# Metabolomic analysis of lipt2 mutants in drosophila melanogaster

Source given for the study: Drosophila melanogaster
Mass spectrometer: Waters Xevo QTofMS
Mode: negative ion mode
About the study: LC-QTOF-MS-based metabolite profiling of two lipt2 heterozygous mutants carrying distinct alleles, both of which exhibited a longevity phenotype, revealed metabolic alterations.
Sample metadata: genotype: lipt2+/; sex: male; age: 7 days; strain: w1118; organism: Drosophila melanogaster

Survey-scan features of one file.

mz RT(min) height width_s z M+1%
187.009 0.10 3.0e0 4 - -
299.016 0.14 5.1e0 6 - -
59.801 0.14 2.0e0 5 - -
114.060 0.21 5.0e0 5 - -
112.985 0.22 1.4e1 9 - -
60.018 0.23 4.1e0 4 - -
142.022 0.25 1.2e1 12 - -
188.966 0.28 8.1e0 6 - -
286.989 0.33 1.2e1 2 - -
464.010 0.33 1.0e1 4 - -
144.979 0.35 1.3e1 6 - -
435.959 0.36 1.1e1 3 - -
567.959 0.38 1.2e1 4 - -
60.019 0.38 8.1e0 6 - -
168.078 0.40 1.1e1 4 - -
335.122 0.42 1.1e1 5 - -
128.040 0.43 7.0e0 6 - -
87.010 0.44 1.1e1 2 - -
671.233 0.49 5.1e0 4 - -
228.990 0.51 1.2e1 5 - -
100.044 0.51 4.4e0 7 - -
321.084 0.51 4.1e0 5 - -
142.018 0.59 1.1e1 4 - -
101.029 0.63 7.1e0 8 - -
90.998 0.63 3.0e0 4 - -
131.043 0.65 5.1e0 8 - -
60.020 0.66 6.1e0 8 - -
402.128 0.66 3.0e0 7 - -
118.919 0.67 8.1e0 7 - -
142.976 0.68 1.3e1 11 - -
222.014 0.68 4.2e0 4 - -
220.999 0.70 3.0e0 5 - -
230.035 0.70 2.0e0 4 - -
128.958 0.72 3.0e0 6 - -
240.969 0.73 1.2e1 8 - -
188.979 0.74 6.1e0 5 - -
112.989 0.75 1.2e1 6 - -
222.097 0.75 6.2e0 6 - -
281.051 0.75 2.0e0 6 - -
142.025 0.77 8.1e0 4 - -
243.065 0.78 1.3e1 6 - -
394.097 0.80 6.1e0 3 - -
137.103 0.80 2.0e0 6 - -
242.976 0.82 4.1e0 9 - -
422.112 0.84 1.3e1 6 - -
201.022 0.84 8.1e0 7 - -
316.090 0.86 8.1e0 4 - -
386.107 0.89 1.0e1 6 - -
332.068 0.89 4.1e0 6 - -
226.992 0.91 1.1e1 4 - -
218.004 0.91 5.1e0 6 - -
103.051 0.91 3.0e0 4 - -
105.023 0.91 2.0e0 10 - -
287.056 0.92 1.1e1 6 - -
168.036 0.94 1.3e1 13 - -
140.013 0.94 9.1e0 6 - -
157.992 0.94 3.0e0 4 - -
214.041 0.95 6.1e0 5 - -
156.109 1.00 3.0e0 8 - -
353.035 1.01 4.1e0 4 - -
216.929 1.03 1.3e1 6 - -
72.993 1.03 1.0e1 8 - -
244.965 1.03 5.1e0 6 - -
105.019 1.06 8.8e0 5 - -
96.023 1.07 1.3e1 3 - -
351.050 1.07 1.1e1 4 - -
75.007 1.08 8.1e0 6 - -
204.089 1.08 7.1e0 3 - -
172.902 1.08 6.1e0 4 - -
272.056 1.09 8.1e0 6 - -
149.045 1.09 4.1e0 3 - -
110.901 1.10 3.0e0 6 - -
87.011 1.14 6.1e0 8 - -
289.004 1.16 9.0e0 4 - -
168.842 1.16 6.6e0 8 - -
318.984 1.19 7.1e0 3 - -
199.005 1.19 7.1e0 4 - -
92.927 1.19 6.1e0 6 - -
85.029 1.20 1.1e1 7 - -
116.974 1.20 8.1e0 5 - -
73.030 1.20 5.1e0 6 - -
376.096 1.21 7.1e0 6 - -
192.023 1.22 1.1e1 6 - -
192.958 1.22 8.1e0 8 - -
170.829 1.22 5.5e0 8 - -
124.011 1.23 6.1e0 8 - -
83.011 1.24 7.1e0 7 - -
154.077 1.26 4.1e0 5 - -
103.004 1.27 8.1e0 8 - -
60.019 1.27 8.0e0 4 - -
161.009 1.28 4.1e0 6 - -
172.303 1.29 3.2e0 7 - -
238.993 1.30 8.2e0 6 - -
142.026 1.33 1.1e1 5 - -
105.024 1.33 6.3e0 4 - -
254.963 1.38 5.1e0 6 - -
319.039 1.42 4.1e0 5 - -
146.976 1.44 5.2e0 2 - -
142.024 1.45 8.5e0 4 - -
188.972 1.47 5.1e0 5 - -
183.016 1.49 2.0e0 6 - -
272.075 1.57 1.1e1 6 - -
140.013 1.58 4.1e0 7 - -
190.030 1.59 7.7e0 4 - -
129.017 1.64 1.4e1 6 - -
89.023 1.65 6.1e0 6 - -
128.961 1.69 5.1e0 3 - -
102.960 1.69 3.0e0 10 - -
337.074 1.70 6.1e0 6 - -
143.024 1.70 3.0e0 5 - -
219.738 1.72 2.0e0 6 - -
101.021 1.77 2.0e0 6 - -
78.961 1.79 9.1e0 4 - -
105.016 1.84 2.0e0 7 - -
114.058 1.85 8.1e0 3 - -
128.960 1.85 5.1e0 5 - -
184.959 1.85 2.0e0 6 - -
60.016 1.86 7.1e0 5 - -
125.041 1.89 3.0e0 4 - -
89.024 1.91 4.1e0 10 - -
242.971 1.92 8.1e0 5 - -
78.961 1.92 4.1e0 11 - -
299.014 1.97 6.1e0 6 - -
114.056 1.98 5.1e0 5 - -
218.007 1.99 6.1e0 5 - -
143.978 2.01 3.0e0 4 - -
87.009 2.03 5.1e0 6 - -
128.957 2.04 6.1e0 22 - -
96.970 2.06 9.1e0 6 - -
218.005 2.11 5.1e0 6 - -
114.058 2.11 4.1e0 4 - -
179.056 2.11 2.0e0 5 - -
116.973 2.12 5.1e0 6 - -
192.959 2.12 3.0e0 8 - -
244.966 2.13 1.0e1 6 - -
96.967 2.14 7.1e0 5 - -
128.004 2.20 3.0e0 6 - -
60.015 2.21 5.1e0 7 - -
89.024 2.21 4.1e0 5 - -
155.007 2.22 7.1e0 5 - -
218.007 2.24 9.1e0 8 - -
174.111 2.24 2.0e0 4 - -
114.058 2.25 5.1e0 10 - -
184.958 2.26 2.0e0 4 - -
240.974 2.27 1.3e1 5 - -
60.018 2.28 3.0e0 5 - -
78.959 2.32 3.0e0 7 - -
192.958 2.33 4.1e0 5 - -
140.012 2.33 2.0e0 6 - -
102.953 2.36 2.0e0 5 - -
240.963 2.40 9.6e0 5 - -
243.970 2.40 5.1e0 4 - -
142.019 2.47 1.0e1 10 - -
128.958 2.47 6.1e0 4 - -
218.996 2.47 2.0e0 6 - -
208.998 2.47 2.0e0 6 - -
354.063 2.50 1.3e1 2 - -
218.996 2.53 2.0e0 6 - -
60.013 2.54 5.1e0 4 - -
78.960 2.56 4.1e0 3 - -
284.985 2.61 4.1e0 7 - -
72.943 2.68 2.0e0 7 - -
201.027 2.71 7.1e0 6 - -
87.042 2.71 4.1e0 9 - -
158.987 2.74 6.1e0 8 - -
60.017 2.75 7.1e0 12 - -
142.971 2.80 1.1e1 4 - -
154.998 2.81 2.0e0 6 - -
96.966 2.82 5.1e0 7 - -
60.014 2.87 4.1e0 8 - -
116.966 2.88 2.0e0 8 - -
145.044 2.90 4.1e0 6 - -
144.047 2.91 7.7e0 6 - -
188.971 2.94 7.1e0 7 - -
70.942 2.95 3.0e0 4 - -
121.024 2.95 3.0e0 6 - -
147.067 2.96 1.1e1 4 - -
114.058 2.96 4.1e0 4 - -
118.917 2.98 1.3e1 10 - -
102.957 2.98 3.0e0 5 - -
70.944 3.06 5.1e0 2 - -
96.969 3.11 7.1e0 6 - -
116.965 3.12 5.1e0 4 - -
102.957 3.12 4.1e0 3 - -
142.016 3.15 9.1e0 17 - -
158.980 3.17 3.0e0 6 - -
282.016 3.18 8.1e0 4 - -
60.015 3.19 5.1e0 6 - -
218.001 3.22 1.0e1 5 - -
142.022 3.25 9.1e0 7 - -
244.961 3.26 7.1e0 6 - -
172.833 3.27 5.1e0 6 - -
240.972 3.29 1.0e1 6 - -
89.023 3.29 9.1e0 8 - -
223.019 3.44 2.2e0 6 - -
96.973 3.46 4.1e0 8 - -
60.016 3.50 9.7e0 8 - -
72.942 3.52 2.0e0 5 - -
105.014 3.55 5.1e0 8 - -
236.079 3.60 7.1e0 4 - -
87.044 3.62 5.1e0 7 - -
192.052 3.64 9.1e0 6 - -
102.954 3.64 3.0e0 5 - -
348.036 3.65 1.1e1 4 - -
156.099 3.65 4.1e0 4 - -
89.024 3.66 7.0e0 3 - -
93.034 3.66 3.0e0 6 - -
144.970 3.67 3.0e0 9 - -
158.988 3.69 6.1e0 7 - -
116.968 3.72 3.0e0 6 - -
206.969 3.72 3.0e0 7 - -
172.834 3.73 2.0e0 5 - -
197.041 3.74 3.0e0 6 - -
99.049 3.75 5.1e0 7 - -
128.958 3.76 6.1e0 8 - -
242.965 3.78 9.1e0 6 - -
87.044 3.78 6.1e0 6 - -
156.105 3.79 4.1e0 6 - -
218.007 3.80 8.1e0 8 - -
132.867 3.80 7.1e0 6 - -
121.027 3.80 3.0e0 4 - -
116.926 3.80 2.0e0 7 - -
182.961 3.82 5.8e0 8 - -
96.960 3.83 1.0e1 6 - -
179.056 3.85 3.0e0 8 - -
240.970 3.87 1.3e1 5 - -
162.037 3.90 1.3e1 4 - -
142.022 3.92 9.1e0 6 - -
118.918 3.92 6.6e0 3 - -
168.841 3.93 3.0e0 6 - -
60.016 3.94 7.0e0 4 - -
174.112 3.95 4.1e0 6 - -
73.026 3.96 5.1e0 6 - -
240.969 3.97 1.4e1 5 - -
143.022 3.97 3.0e0 5 - -
117.019 4.00 1.1e1 4 - -
218.002 4.02 1.1e1 6 - -
242.966 4.02 9.1e0 6 - -
299.007 4.02 4.8e0 5 - -
72.944 4.02 4.1e0 6 - -
87.007 4.06 1.1e1 4 - -
232.988 4.06 7.1e0 6 - -
89.027 4.07 9.1e0 6 - -
96.968 4.07 8.1e0 6 - -
134.556 4.07 6.1e0 5 - -
122.025 4.07 5.1e0 6 - -
156.099 4.07 4.1e0 4 - -
71.014 4.08 1.5e1 5 - -
698.085 4.09 1.4e1 6 - -
601.079 4.09 5.4e0 4 - -
201.955 4.09 4.1e0 6 - -
242.969 4.11 1.1e1 6 - -
73.027 4.18 2.0e0 3 - -
96.964 4.20 7.1e0 6 - -
174.833 4.22 3.0e0 6 - -
102.955 4.23 4.1e0 6 - -
172.826 4.23 3.0e0 8 - -
188.969 4.24 1.0e1 6 - -
232.984 4.27 6.8e0 6 - -
118.920 4.28 9.8e0 6 - -
299.006 4.31 7.1e0 8 - -
60.015 4.31 7.0e0 6 - -
125.043 4.31 3.0e0 7 - -
128.964 4.32 5.1e0 8 - -
89.024 4.34 5.1e0 8 - -
70.951 4.34 2.0e0 6 - -
87.046 4.35 5.1e0 5 - -
178.949 4.35 4.1e0 4 - -
142.017 4.36 8.5e0 6 - -
60.020 4.37 9.1e0 8 - -
232.988 4.37 6.1e0 7 - -
157.997 4.38 5.1e0 6 - -
179.048 4.44 3.0e0 6 - -
96.966 4.45 8.1e0 11 - -
244.958 4.45 7.1e0 5 - -
158.991 4.46 6.1e0 13 - -
87.043 4.48 7.1e0 3 - -
99.042 4.48 2.0e0 8 - -
91.003 4.49 5.1e0 6 - -
161.044 4.51 1.4e1 5 - -
133.014 4.51 6.1e0 6 - -
89.025 4.51 5.1e0 4 - -
113.985 4.52 1.2e1 7 - -
91.007 4.53 3.0e0 6 - -
128.959 4.56 9.1e0 13 - -
103.037 4.57 5.1e0 6 - -
59.957 4.59 2.0e0 7 - -
191.089 4.62 7.1e0 6 - -
89.024 4.63 4.1e0 6 - -
170.832 4.66 7.1e0 5 - -
87.043 4.66 6.7e0 6 - -
60.016 4.67 5.1e0 14 - -
284.988 4.69 4.1e0 7 - -
87.047 4.70 9.1e0 10 - -
133.013 4.71 1.4e1 6 - -
120.033 4.72 3.0e0 5 - -
70.945 4.74 3.0e0 5 - -
170.832 4.76 1.2e1 3 - -
232.983 4.76 9.1e0 4 - -
72.946 4.77 3.0e0 5 - -
157.994 4.79 6.1e0 4 - -
192.958 4.80 4.1e0 4 - -
91.003 4.85 5.1e0 7 - -
102.954 4.85 3.0e0 6 - -
99.006 4.88 5.1e0 6 - -
60.019 4.90 8.9e0 8 - -
73.030 4.90 8.1e0 3 - -
133.015 4.92 1.1e1 5 - -
150.979 4.92 9.1e0 5 - -
161.033 4.93 2.0e0 6 - -
128.038 4.94 6.4e0 4 - -
142.020 4.97 1.4e1 7 - -
78.960 4.98 3.0e0 6 - -
87.009 5.00 2.0e0 4 - -
424.924 5.01 8.0e0 6 - -
232.991 5.01 7.1e0 4 - -
209.001 5.01 3.0e0 4 - -
87.046 5.06 1.2e1 19 - -
128.959 5.07 5.1e0 8 - -
484.950 5.08 9.1e0 7 - -
241.973 5.11 3.0e0 4 - -
172.829 5.12 1.3e1 7 - -
129.022 5.12 9.2e0 5 - -
117.021 5.12 4.7e0 3 - -
168.840 5.13 1.4e1 4 - -
133.014 5.13 9.1e0 6 - -
128.966 5.13 4.1e0 5 - -
70.949 5.13 4.1e0 6 - -
85.027 5.13 3.0e0 5 - -
83.047 5.13 3.0e0 6 - -
114.056 5.14 3.0e0 7 - -
91.003 5.16 5.1e0 7 - -
102.955 5.16 4.1e0 5 - -
138.980 5.18 1.4e1 7 - -
142.017 5.19 1.2e1 17 - -
125.041 5.20 4.1e0 6 - -
129.057 5.21 2.6e0 5 - -
188.972 5.22 7.1e0 15 - -
89.023 5.23 1.3e1 3 - -
244.970 5.25 9.1e0 4 - -
59.228 5.29 2.0e0 4 - -
111.006 5.32 4.3e0 6 - -
671.071 5.33 5.7e0 6 - -
78.958 5.33 3.0e0 6 - -
60.016 5.34 8.1e0 6 - -
87.048 5.34 4.1e0 5 - -
284.996 5.34 4.1e0 4 - -
169.052 5.36 9.1e0 13 - -
339.996 5.37 6.6e0 7 - -
243.972 5.39 3.0e0 6 - -
368.995 5.42 9.1e0 5 - -
184.985 5.43 7.1e0 6 - -
244.970 5.44 7.1e0 4 - -
362.497 5.46 7.1e0 4 - -
142.022 5.47 1.2e1 21 - -
178.947 5.48 2.0e0 6 - -
192.071 5.49 6.1e0 6 - -
158.984 5.49 6.1e0 4 - -
111.012 5.49 3.0e0 6 - -
232.987 5.50 1.0e1 11 - -
244.963 5.50 4.6e0 4 - -
105.017 5.50 4.1e0 4 - -
190.055 5.51 1.1e1 8 - -
284.986 5.51 4.1e0 3 - -
128.959 5.53 1.0e1 4 - -
96.964 5.53 9.1e0 8 - -
89.024 5.53 8.1e0 34 - -
244.971 5.54 4.1e0 5 - -
188.975 5.55 1.0e1 7 - -
240.972 5.56 1.3e1 11 - -
102.958 5.56 4.1e0 6 - -
201.028 5.60 5.1e0 14 - -
70.945 5.60 2.0e0 7 - -
142.021 5.61 1.2e1 6 - -
61.020 5.61 3.0e0 13 - -
338.995 5.62 6.2e0 6 - -
187.008 5.62 3.0e0 6 - -
218.007 5.65 6.1e0 5 - -
154.997 5.68 7.7e0 6 - -
61.020 5.68 3.0e0 13 - -
194.953 5.68 3.0e0 5 - -
85.029 5.69 1.2e1 6 - -
60.016 5.70 6.1e0 7 - -
175.022 5.72 1.1e1 3 - -
619.031 5.72 2.0e0 6 - -
232.987 5.75 1.3e1 6 - -
103.006 5.75 8.1e0 5 - -
129.016 5.78 1.1e1 4 - -
70.944 5.78 4.1e0 4 - -
72.944 5.78 3.0e0 4 - -
338.989 5.79 9.1e0 12 - -
168.838 5.82 1.3e1 5 - -
96.963 5.82 1.0e1 4 - -
174.832 5.82 6.1e0 5 - -
158.995 5.83 6.6e0 11 - -
170.837 5.84 1.3e1 7 - -
174.004 5.84 3.0e0 6 - -
182.964 5.84 2.0e0 5 - -
170.832 5.85 1.0e1 10 - -
402.995 5.85 6.1e0 8 - -
